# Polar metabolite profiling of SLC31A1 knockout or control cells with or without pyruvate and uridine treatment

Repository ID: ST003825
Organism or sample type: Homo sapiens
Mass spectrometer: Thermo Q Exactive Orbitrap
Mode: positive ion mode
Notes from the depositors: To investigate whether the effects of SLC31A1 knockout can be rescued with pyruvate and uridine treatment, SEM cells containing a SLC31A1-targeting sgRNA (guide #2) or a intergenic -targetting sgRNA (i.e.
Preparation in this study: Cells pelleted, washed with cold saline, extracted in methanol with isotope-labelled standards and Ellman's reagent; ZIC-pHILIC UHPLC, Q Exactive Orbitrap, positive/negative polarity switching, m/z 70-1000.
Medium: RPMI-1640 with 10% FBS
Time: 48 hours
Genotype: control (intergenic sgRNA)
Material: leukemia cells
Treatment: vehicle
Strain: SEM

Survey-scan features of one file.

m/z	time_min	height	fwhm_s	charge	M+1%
603.022	12.66	3.1e4	14	-	-
331.029	12.68	1.3e5	17	1	14
598.067	12.68	9.4e4	12	-	-
405.008	12.68	7.3e4	15	-	-
396.075	12.68	6.8e4	14	-	-
828.752	12.68	3.1e4	17	-	-
393.003	12.71	1.1e5	17	-	-
386.995	12.71	9.1e4	15	-	-
394.096	12.71	5.3e4	20	-	-
539.086	12.71	3.0e4	37	-	-
193.143	12.71	2.9e4	114	-	-
347.071	12.74	2.0e5	14	-	-
230.113	12.81	1.5e5	140	-	-
369.053	12.81	3.4e4	14	-	-
168.085	12.81	3.1e4	354	-	-
276.993	12.81	2.9e4	12	-	-
520.104	12.84	1.7e5	19	-	-
144.102	12.84	1.6e5	23	-	-
600.139	12.84	4.1e4	105	-	-
368.081	12.84	4.1e4	32	-	-
519.097	12.84	3.0e4	72	-	-
557.072	12.84	2.9e4	59	-	-
547.093	12.84	2.9e4	68	-	-
556.140	12.86	5.1e4	29	-	-
126.128	12.86	3.1e4	327	-	-
710.503	12.89	4.7e4	11	-	-
533.114	12.92	4.1e4	37	-	-
561.098	12.92	3.2e4	28	-	-
356.081	12.94	1.3e5	20	1	13
172.982	12.94	8.0e4	20	-	-
348.055	12.94	3.6e4	26	-	-
339.054	12.97	1.4e5	29	1	17
457.058	12.97	3.3e4	82	-	-
377.010	12.97	3.3e4	31	-	-
386.091	13.04	3.0e4	23	-	-
391.047	13.07	4.0e4	15	-	-
373.036	13.07	3.3e4	39	-	-
234.982	13.10	1.1e5	22	-	-
338.071	13.15	1.4e5	19	-	-
343.026	13.17	8.0e4	17	-	-
